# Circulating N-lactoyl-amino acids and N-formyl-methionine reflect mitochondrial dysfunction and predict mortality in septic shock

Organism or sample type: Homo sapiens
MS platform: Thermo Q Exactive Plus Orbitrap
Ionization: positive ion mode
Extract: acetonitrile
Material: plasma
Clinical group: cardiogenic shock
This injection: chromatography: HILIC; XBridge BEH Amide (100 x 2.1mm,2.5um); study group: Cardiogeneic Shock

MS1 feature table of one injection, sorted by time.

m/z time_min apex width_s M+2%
157.061 3.46 5.8e4 9 -
114.128 3.46 5.4e4 8 -
138.074 3.46 3.5e4 18 -
269.074 3.46 3.1e4 5 -
364.142 3.46 3.1e4 14 -
159.051 3.46 2.9e4 6 -
169.061 3.46 2.9e4 9 -
271.092 3.48 8.4e5 9 -
245.092 3.48 1.9e5 24 -
233.092 3.48 9.9e4 11 -
127.073 3.48 8.6e4 8 -
79.006 3.48 6.3e4 10 -
192.065 3.48 3.9e4 10 -
103.013 3.48 3.3e4 15 -
209.092 3.48 3.1e4 5 -
116.107 3.50 4.9e5 6 -
125.163 3.50 3.1e5 5 -
301.133 3.50 2.4e5 6 -
139.050 3.50 2.4e5 11 -
665.245 3.50 2.1e5 8 -
299.117 3.50 1.5e5 6 -
259.092 3.50 1.4e5 9 -
646.144 3.50 1.3e5 17 -
179.147 3.50 1.0e5 5 -
88.063 3.50 7.4e4 24 -
294.170 3.50 7.1e4 8 -
223.071 3.50 5.3e4 8 -
224.128 3.50 5.2e4 10 -
128.143 3.50 4.3e4 5 -
270.091 3.50 4.2e4 6 -
87.092 3.50 3.5e4 13 -
140.034 3.50 3.1e4 8 -
279.097 3.52 2.5e5 14 -
361.273 3.52 1.3e5 10 -
79.450 3.52 8.2e4 13 -
337.273 3.52 7.8e4 8 -
99.044 3.52 3.0e4 25 -
603.292 3.54 6.3e5 6 10
621.303 3.54 3.9e5 5 -
581.309 3.54 1.3e5 6 -
583.324 3.54 1.2e5 6 -
638.329 3.54 1.1e5 6 -
601.335 3.54 8.3e4 6 -
110.071 3.54 7.9e4 16 -
416.316 3.54 7.9e4 9 -
487.284 3.54 7.7e4 6 -
599.319 3.54 7.6e4 6 -
98.984 3.54 5.1e4 9 -
377.145 3.54 4.8e4 8 -
449.047 3.54 3.3e4 14 -
339.289 3.54 3.0e4 11 -
163.042 3.56 3.5e5 9 -
258.170 3.56 2.7e5 14 -
102.128 3.56 2.0e5 8 -
154.072 3.56 1.2e5 10 -
133.032 3.56 7.6e4 8 -
133.072 3.56 6.9e4 9 -
112.087 3.56 3.3e4 20 -
720.055 3.56 3.1e4 20 -
582.245 3.56 2.9e4 23 -
485.268 3.58 2.7e5 6 -
126.066 3.58 2.7e5 6 -
579.293 3.58 2.4e5 6 -
298.114 3.58 1.7e5 15 -
597.303 3.58 1.4e5 6 -
158.118 3.58 7.7e4 9 -
581.239 3.58 3.8e4 14 -
182.067 3.61 1.8e5 8 -
227.175 3.61 1.7e5 8 -
474.321 3.61 1.2e5 6 -
79.450 3.61 1.1e5 7 -
303.170 3.61 8.7e4 8 -
341.044 3.61 7.7e4 20 -
78.425 3.61 6.7e4 6 -
192.069 3.61 6.5e4 10 -
234.040 3.61 6.2e4 23 -
112.112 3.61 4.5e4 10 -
589.302 3.61 4.2e4 8 -
169.134 3.61 3.2e4 13 -
346.038 3.61 3.1e4 18 -
91.054 3.63 2.1e5 19 -
167.091 3.63 1.6e5 10 -
259.104 3.63 1.2e5 9 -
339.047 3.63 1.2e5 20 -
509.335 3.63 9.3e4 5 -
129.055 3.63 5.9e4 14 -
83.049 3.63 4.5e4 14 -
158.027 3.63 4.2e4 18 -
614.773 3.63 4.1e4 5 -
283.007 3.63 3.8e4 6 -
478.197 3.65 1.8e5 12 -
226.107 3.65 1.7e5 10 -
414.300 3.65 6.6e4 9 -
432.311 3.65 6.2e4 6 -
369.129 3.65 5.1e4 6 -
194.070 3.65 3.7e4 21 -
518.112 3.67 6.6e5 7 29
219.076 3.67 1.4e5 7 -
141.999 3.67 1.1e5 10 -
225.123 3.67 8.7e4 7 -
254.102 3.67 8.3e4 7 -
315.134 3.67 7.7e4 37 -
161.128 3.67 5.5e4 5 -
150.055 3.67 5.5e4 9 -
630.420 3.67 4.3e4 5 -
107.049 3.67 4.1e4 12 -
70.065 3.67 2.9e4 12 -
208.097 3.67 2.9e4 5 -
129.066 3.69 7.5e5 7 -
147.076 3.69 7.0e5 6 -
100.051 3.69 6.3e5 9 -
499.056 3.69 5.8e5 15 -
319.165 3.69 5.1e5 7 -
497.059 3.69 4.6e5 15 -
148.043 3.69 4.5e5 6 -
158.154 3.69 4.3e5 5 -
283.050 3.69 4.2e5 23 -
442.059 3.69 4.2e5 16 -
136.076 3.69 4.2e5 7 -
389.056 3.69 3.8e5 19 -
450.047 3.69 3.5e5 16 -
134.060 3.69 2.3e5 6 -
503.050 3.69 2.2e5 15 -
266.115 3.69 2.2e5 7 -
83.060 3.69 2.2e5 49 -
554.056 3.69 2.1e5 18 45
301.139 3.69 1.8e5 9 -
171.076 3.69 1.6e5 6 -
101.071 3.69 1.4e5 31 -
332.243 3.69 1.2e5 10 -
660.063 3.69 1.1e5 23 -
98.060 3.69 1.1e5 27 -
92.057 3.69 8.2e4 7 -
662.060 3.69 7.9e4 16 -
219.113 3.69 7.8e4 6 -
207.113 3.69 6.0e4 9 -
656.069 3.69 5.9e4 14 -
603.064 3.69 5.8e4 24 -
289.175 3.69 5.2e4 6 -
123.989 3.69 5.0e4 7 -
97.065 3.69 4.4e4 34 -
821.069 3.69 4.2e4 5 -
169.086 3.69 3.8e4 24 -
611.052 3.69 3.7e4 11 -
154.061 3.69 3.6e4 39 -
183.035 3.69 3.5e4 20 -
214.144 3.69 3.2e4 5 -
157.072 3.69 3.1e4 7 -
394.047 3.69 3.0e4 11 -
417.555 3.69 3.0e4 11 -
275.048 3.69 2.9e4 5 -
383.331 3.69 2.9e4 6 -
448.050 3.71 7.8e5 18 -
179.040 3.71 7.6e5 21 -
391.053 3.71 7.5e5 20 -
177.043 3.71 7.4e5 23 -
393.050 3.71 7.2e5 21 -
285.047 3.71 6.3e5 23 -
240.102 3.71 5.5e5 9 -
205.064 3.71 4.7e5 7 -
501.053 3.71 4.6e5 14 -
395.047 3.71 4.1e5 19 -
287.044 3.71 3.9e5 23 -
707.075 3.71 3.1e5 24 -
114.055 3.71 2.7e5 17 -
181.037 3.71 2.7e5 20 -
127.050 3.71 2.6e5 12 -
552.059 3.71 2.5e5 16 -
344.041 3.71 2.1e5 23 -
302.080 3.71 2.1e5 6 -
76.039 3.71 2.1e5 15 -
721.055 3.71 1.9e5 20 -
553.058 3.71 1.9e5 24 -
124.039 3.71 1.6e5 22 -
495.062 3.71 1.5e5 16 -
79.228 3.71 1.4e5 20 -
102.055 3.71 1.4e5 22 -
189.033 3.71 1.4e5 6 -
456.331 3.71 1.3e5 5 -
232.043 3.71 1.3e5 24 -
289.041 3.71 1.3e5 23 -
159.076 3.71 1.2e5 12 -
397.044 3.71 1.1e5 20 -
551.061 3.71 1.1e5 18 -
605.061 3.71 1.1e5 12 105
126.022 3.71 1.0e5 7 -
230.046 3.71 1.0e5 23 -
658.066 3.71 1.0e5 14 -
550.062 3.71 9.7e4 19 -
158.081 3.71 9.5e4 16 -
505.047 3.71 9.1e4 5 -
199.083 3.71 9.1e4 11 -
181.072 3.71 8.9e4 11 -
452.044 3.71 8.4e4 16 -
128.045 3.71 7.7e4 17 -
132.065 3.71 7.4e4 21 -
445.053 3.71 7.2e4 14 -
319.129 3.71 7.1e4 6 -
874.074 3.71 6.9e4 24 65
108.081 3.71 6.9e4 6 -
873.075 3.71 6.8e4 21 -
447.050 3.71 6.7e4 16 -
337.050 3.71 6.1e4 18 -
111.044 3.71 6.0e4 16 -
79.672 3.71 5.9e4 18 -
271.227 3.71 5.8e4 17 -
457.121 3.71 5.6e4 5 -
649.322 3.71 5.6e4 7 -
78.784 3.71 5.5e4 19 -
302.102 3.71 5.3e4 7 -
142.061 3.71 5.1e4 37 -
723.051 3.71 5.1e4 21 -
271.205 3.71 5.0e4 5 -
235.108 3.71 5.0e4 10 -
113.107 3.71 4.8e4 6 -
238.068 3.71 4.3e4 14 -
145.061 3.71 3.5e4 22 -
108.044 3.71 3.5e4 40 -
139.075 3.71 3.3e4 24 -
297.242 3.71 3.2e4 16 -
71.037 3.71 3.1e4 24 -
193.122 3.71 3.1e4 15 -
140.071 3.71 3.1e4 16 -
246.124 3.71 3.0e4 6 -
173.092 3.71 3.0e4 17 -
262.031 3.73 6.6e5 5 -
500.285 3.73 5.3e5 6 -
144.066 3.73 5.3e5 14 -
203.048 3.73 4.8e5 5 -
188.128 3.73 3.2e5 6 -
224.092 3.73 2.8e5 5 -
153.041 3.73 2.7e5 11 -
142.123 3.73 2.1e5 7 -
301.118 3.73 2.1e5 17 -
217.107 3.73 1.9e5 6 -
124.112 3.73 1.2e5 5 -
182.081 3.73 1.2e5 14 -
132.989 3.73 1.2e5 5 -
120.011 3.73 9.6e4 24 -
160.097 3.73 8.9e4 5 -
141.066 3.73 8.7e4 24 -
471.176 3.73 8.2e4 6 -
100.039 3.73 8.1e4 26 -
322.031 3.73 8.0e4 6 -
178.086 3.73 7.8e4 5 -
90.055 3.73 7.8e4 22 -
152.107 3.73 7.5e4 9 -
261.087 3.73 7.3e4 11 -
173.081 3.73 6.3e4 7 -
127.075 3.73 6.0e4 7 -
235.117 3.73 6.0e4 5 -
596.249 3.73 5.4e4 5 -
190.107 3.73 5.3e4 36 -
168.032 3.73 5.2e4 6 -
172.097 3.73 5.1e4 23 -
186.076 3.73 5.1e4 5 -
154.050 3.73 5.1e4 14 -
81.070 3.73 5.0e4 21 -
171.101 3.73 4.8e4 7 -
155.070 3.73 4.8e4 31 -
167.107 3.73 4.7e4 7 -
88.039 3.73 4.0e4 12 -
254.139 3.73 3.5e4 12 -
323.055 3.73 3.4e4 9 -
157.086 3.73 3.4e4 20 -
137.060 3.73 3.2e4 17 -
118.050 3.73 3.1e4 16 -
85.076 3.73 3.0e4 20 -
119.060 3.73 3.0e4 15 -
764.877 3.75 3.6e5 9 -
169.061 3.75 3.4e5 10 -
182.048 3.75 2.8e5 6 -
747.850 3.75 2.1e5 10 -
185.038 3.75 1.6e5 6 -
113.060 3.75 1.4e5 6 -
144.982 3.75 1.4e5 20 -
170.970 3.75 9.3e4 7 -
361.166 3.75 8.0e4 7 -
236.095 3.75 7.9e4 5 -
153.091 3.75 7.9e4 6 -
204.087 3.75 7.3e4 6 -
107.086 3.75 7.1e4 9 -
135.080 3.75 7.0e4 12 -
204.123 3.75 6.9e4 6 -
146.980 3.75 6.5e4 25 -
96.044 3.75 5.3e4 52 -
126.055 3.75 4.7e4 42 -
93.065 3.75 4.0e4 29 -
131.082 3.75 4.0e4 28 -
122.060 3.75 3.9e4 40 -
315.232 3.77 9.8e4 6 -
287.106 3.77 6.4e4 5 -
340.196 3.77 5.1e4 5 -
297.221 3.77 5.0e4 6 -
344.139 3.77 3.8e4 6 -
176.128 3.77 3.8e4 9 -
498.269 3.77 3.2e4 5 -
271.092 3.79 2.1e5 9 -
85.028 3.79 1.8e5 9 -
269.190 3.79 1.6e5 6 -
287.200 3.79 1.3e5 7 -
175.071 3.79 8.5e4 9 -
251.179 3.79 4.7e4 5 -
230.102 3.79 3.0e4 5 -
633.255 3.81 3.1e5 7 8
254.220 3.81 3.0e5 7 -
244.065 3.81 2.2e5 6 -
194.117 3.81 1.9e5 45 -
120.044 3.81 1.8e5 6 -
252.125 3.81 1.0e5 6 -
138.055 3.81 9.3e4 19 -
443.105 3.81 9.2e4 7 -
251.075 3.81 8.9e4 5 -
298.128 3.81 8.5e4 5 -
128.107 3.81 8.3e4 33 -
113.071 3.81 7.8e4 52 -
221.041 3.81 7.7e4 16 -
393.223 3.81 7.2e4 10 -
187.096 3.81 7.1e4 11 -
269.059 3.81 6.3e4 10 -
555.310 3.81 6.2e4 5 -
210.076 3.81 5.3e4 5 -
286.140 3.81 4.6e4 5 -
466.316 3.81 4.5e4 7 -
534.107 3.81 4.5e4 5 -
82.053 3.81 4.3e4 45 -
239.106 3.81 4.1e4 20 -
88.087 3.81 3.6e4 9 -
100.022 3.83 4.6e5 6 -
150.112 3.83 3.9e5 6 -
189.069 3.83 2.6e5 7 -
98.071 3.83 2.1e5 36 -
111.080 3.83 1.7e5 6 -
347.221 3.83 1.3e5 6 -
180.102 3.83 1.2e5 12 -
531.310 3.83 9.5e4 6 -
229.118 3.83 9.4e4 6 -
103.050 3.83 8.8e4 7 -
231.134 3.83 7.2e4 6 -
240.124 3.83 5.0e4 10 -
112.076 3.83 4.1e4 39 -
383.123 3.83 3.8e4 10 -
305.149 3.83 3.3e4 7 -
123.079 3.83 3.2e4 36 -
598.266 3.83 3.0e4 11 -
124.087 3.85 7.3e5 59 -
162.055 3.85 4.4e5 6 -
297.142 3.85 3.1e5 7 -
333.213 3.85 1.9e5 6 -
143.107 3.85 1.5e5 6 -
372.104 3.85 9.8e4 6 -
309.133 3.85 9.8e4 6 -
274.119 3.85 8.8e4 6 -
256.821 3.85 8.6e4 14 -
317.056 3.85 7.7e4 31 -
173.128 3.85 7.3e4 9 -
254.824 3.85 6.7e4 14 -
125.096 3.85 6.5e4 12 -
300.143 3.85 6.2e4 15 -
123.085 3.85 5.2e4 14 -
83.085 3.85 4.4e4 10 -
316.776 3.85 3.6e4 12 -
312.782 3.85 3.5e4 12 -
312.155 3.85 3.5e4 15 -
101.060 3.85 3.0e4 32 -
250.988 3.85 3.0e4 10 -
808.903 3.87 4.5e5 9 -
269.088 3.87 4.1e5 7 -
298.114 3.87 3.7e5 7 -
535.288 3.87 2.8e5 6 -
470.192 3.87 2.6e5 5 -
791.877 3.87 2.4e5 10 -
166.072 3.87 2.4e5 9 -
528.316 3.87 2.3e5 6 -
337.142 3.87 2.0e5 12 -
405.129 3.87 1.5e5 6 -
530.333 3.87 1.3e5 6 -
477.285 3.87 9.9e4 6 -
301.252 3.87 9.5e4 5 -
408.179 3.87 8.5e4 14 -
533.272 3.87 8.0e4 4 -
206.118 3.87 7.7e4 7 -
201.123 3.87 7.6e4 7 -
323.171 3.87 5.9e4 18 -
360.069 3.87 5.8e4 5 -
475.171 3.87 4.9e4 12 -
299.237 3.87 4.9e4 9 -
183.076 3.87 4.7e4 21 -
141.018 3.87 4.1e4 10 -
364.142 3.87 3.8e4 14 -
138.043 3.87 3.8e4 5 -
178.053 3.87 3.5e4 7 -
716.024 3.87 3.1e4 11 -
290.105 3.87 2.9e4 11 -
206.150 3.89 2.6e5 5 -
430.316 3.89 1.1e5 6 -
89.035 3.89 8.4e4 17 -
446.286 3.89 7.1e4 5 -
557.269 3.89 3.2e4 6 -
137.096 3.91 4.1e5 6 -
